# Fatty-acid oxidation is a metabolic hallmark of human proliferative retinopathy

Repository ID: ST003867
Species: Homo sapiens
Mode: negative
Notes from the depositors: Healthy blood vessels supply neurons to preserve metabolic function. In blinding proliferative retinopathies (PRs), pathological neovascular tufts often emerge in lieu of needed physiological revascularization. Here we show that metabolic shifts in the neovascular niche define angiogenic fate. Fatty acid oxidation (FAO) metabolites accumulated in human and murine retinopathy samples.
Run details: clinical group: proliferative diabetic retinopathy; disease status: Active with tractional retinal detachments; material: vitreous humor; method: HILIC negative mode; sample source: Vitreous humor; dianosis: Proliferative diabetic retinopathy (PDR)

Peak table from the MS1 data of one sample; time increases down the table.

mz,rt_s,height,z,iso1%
174.088,209,1.1e6,-,-
312.016,209,5.0e5,-,-
143.035,211,4.3e5,-,-
212.086,211,4.0e5,-,-
638.086,211,2.6e5,-,-
82.003,211,1.7e5,-,-
577.060,211,3.3e5,-,-
395.116,211,3.2e5,-,-
214.079,211,2.5e5,-,-
559.123,211,1.8e5,-,-
432.265,211,1.7e5,-,-
581.371,211,2.3e5,-,-
541.061,211,1.7e5,-,-
637.083,212,8.4e5,-,-
364.060,212,3.9e5,-,-
526.347,212,2.2e5,-,-
407.281,212,1.8e6,-,-
555.079,212,1.5e6,1,18
331.050,212,9.9e5,-,-
128.035,212,9.6e5,-,-
413.053,212,9.6e5,-,-
313.113,212,8.7e5,-,-
167.044,212,8.2e5,-,-
146.059,212,3.9e5,-,-
719.087,212,3.9e5,-,-
467.302,212,3.0e5,-,-
641.128,212,2.6e5,-,-
141.032,212,2.5e5,-,-
196.029,212,2.1e5,-,-
279.046,212,1.7e5,-,-
213.049,212,5.1e5,-,-
495.056,212,5.1e5,-,-
592.030,212,1.9e5,-,-
551.359,212,1.6e5,-,-
249.047,212,1.1e6,-,-
439.308,212,2.0e5,-,-
114.056,212,1.9e5,-,-
228.062,212,1.6e5,-,-
188.986,213,8.8e5,-,-
364.239,213,4.5e5,-,-
617.350,213,2.3e5,-,-
195.051,213,2.1e5,-,-
528.066,213,1.9e5,-,-
506.302,213,1.8e5,-,-
128.055,213,1.7e5,-,-
392.075,213,4.7e5,-,-
109.041,213,3.9e5,-,-
131.071,213,3.7e5,-,-
101.072,213,1.9e5,-,-
377.056,213,1.8e5,-,-
295.052,213,1.8e5,-,-
477.119,213,2.9e5,-,-
508.317,213,2.7e5,-,-
494.302,213,6.1e5,-,-
282.057,213,5.5e5,-,-
286.102,213,5.4e5,-,-
446.064,213,3.2e5,-,-
158.912,213,2.7e5,-,-
481.318,213,2.3e5,-,-
431.016,213,1.8e5,-,-
71.050,213,1.8e5,-,-
468.286,214,4.4e5,-,-
212.064,214,3.6e5,-,-
492.286,214,2.5e5,-,-
659.064,214,2.1e5,-,-
205.054,214,1.8e5,-,-
75.009,214,1.6e5,-,-
525.344,214,7.6e5,-,-
147.066,214,5.3e5,-,-
174.059,214,2.9e5,-,-
209.073,214,2.0e5,-,-
482.302,214,2.0e5,-,-
82.003,214,2.0e5,-,-
442.271,214,1.9e5,-,-
230.039,214,4.3e5,-,-
673.030,214,3.1e5,-,-
263.107,214,1.7e5,-,-
420.265,214,1.6e5,-,-
203.029,214,3.3e5,-,-
554.372,214,2.1e5,-,-
180.067,215,1.6e6,-,-
103.040,215,1.4e6,-,-
185.007,215,2.6e5,-,-
161.046,215,2.5e5,-,-
635.360,216,2.3e5,-,-
363.065,216,2.2e5,-,-
200.062,216,3.1e5,-,-
486.316,216,2.2e5,-,-
267.090,216,2.1e5,-,-
157.087,216,1.8e5,-,-
200.018,216,1.7e5,-,-
206.011,216,1.0e6,-,-
553.037,216,3.5e5,-,-
122.022,216,3.5e5,-,-
202.033,216,3.0e5,-,-
344.073,216,2.8e5,-,-
202.049,216,2.7e5,-,-
144.024,216,2.3e5,-,-
153.019,216,2.2e5,-,-
691.388,216,2.1e5,-,-
277.996,216,2.0e5,-,-
225.995,216,1.6e5,-,-
143.991,217,1.8e6,-,-
262.070,217,1.2e6,1,8
284.052,217,3.3e5,-,-
212.064,217,3.3e5,-,-
701.027,217,1.7e5,-,-
452.020,217,1.6e5,-,-
178.088,217,1.6e5,-,-
619.023,217,2.7e5,-,-
141.033,217,2.6e5,-,-
87.009,217,1.7e5,-,-
370.017,217,1.7e5,-,-
139.985,217,2.4e5,-,-
406.250,217,2.1e5,-,-
426.076,217,2.0e5,-,-
262.037,217,1.8e5,-,-
83.011,217,1.7e5,-,-
349.013,217,1.7e5,-,-
277.004,217,1.6e5,-,-
126.905,217,1.4e6,-,-
184.098,217,2.7e5,-,-
146.966,217,2.5e5,-,-
288.014,217,1.7e5,-,-
366.055,218,2.8e5,-,-
141.043,218,2.3e5,-,-
235.112,218,2.0e5,-,-
402.037,218,5.8e5,-,-
212.085,218,4.1e5,-,-
212.064,218,3.3e5,-,-
141.036,218,2.5e5,-,-
281.062,218,2.3e5,-,-
285.047,218,1.8e5,-,-
530.061,218,1.6e5,-,-
140.910,218,1.6e5,-,-
276.001,218,1.5e6,-,-
320.034,218,5.8e5,-,-
649.032,218,2.5e5,-,-
264.016,218,2.4e5,-,-
100.934,218,2.2e5,-,-
448.058,218,1.8e5,-,-
188.002,218,5.3e5,-,-
238.031,218,3.8e5,-,-
140.993,218,2.6e5,-,-
201.026,218,2.2e5,-,-
82.003,218,2.0e5,-,-
299.006,219,2.6e5,-,-
177.047,219,2.3e5,-,-
566.045,219,2.2e5,-,-
74.025,219,1.1e6,-,-
253.075,219,3.8e5,-,-
87.009,219,2.2e5,-,-
635.043,219,1.8e5,-,-
484.040,220,3.5e5,-,-
124.991,220,1.4e6,-,-
673.030,220,3.3e5,-,-
190.054,220,1.8e5,-,-
212.089,221,1.7e5,-,-
212.064,221,3.5e5,-,-
399.024,221,2.3e5,-,-
414.255,221,2.0e5,-,-
212.084,221,3.6e5,-,-
731.037,221,2.5e5,-,-
303.005,221,2.0e5,-,-
212.064,222,3.4e5,-,-
205.054,222,1.6e5,-,-
599.381,222,1.9e5,-,-
223.009,223,1.8e5,-,-
151.007,223,1.8e5,-,-
235.017,223,1.6e5,-,-
214.082,223,2.5e5,-,-
656.999,223,3.6e5,-,-
188.057,223,2.8e5,-,-
287.098,223,1.7e5,-,-
449.292,223,5.2e5,-,-
405.112,223,3.7e5,-,-
739.003,223,2.1e5,-,-
173.082,223,2.0e5,-,-
569.120,223,1.6e5,-,-
124.991,224,1.7e6,-,-
323.109,224,7.0e5,-,-
176.984,224,3.7e5,-,-
731.037,224,2.5e5,-,-
188.018,224,2.5e5,-,-
487.115,224,2.4e5,-,-
246.981,224,2.2e5,-,-
264.016,224,1.9e5,-,-
495.303,224,1.7e5,-,-
413.004,224,1.7e5,-,-
157.012,224,1.6e5,-,-
142.022,224,6.0e5,-,-
512.331,224,4.4e5,-,-
499.328,224,3.1e5,-,-
101.061,224,3.0e5,-,-
581.371,224,2.3e5,-,-
154.947,224,1.9e5,-,-
495.007,224,1.7e5,-,-
691.388,224,2.8e5,-,-
285.132,224,2.0e5,-,-
508.317,224,2.0e5,-,-
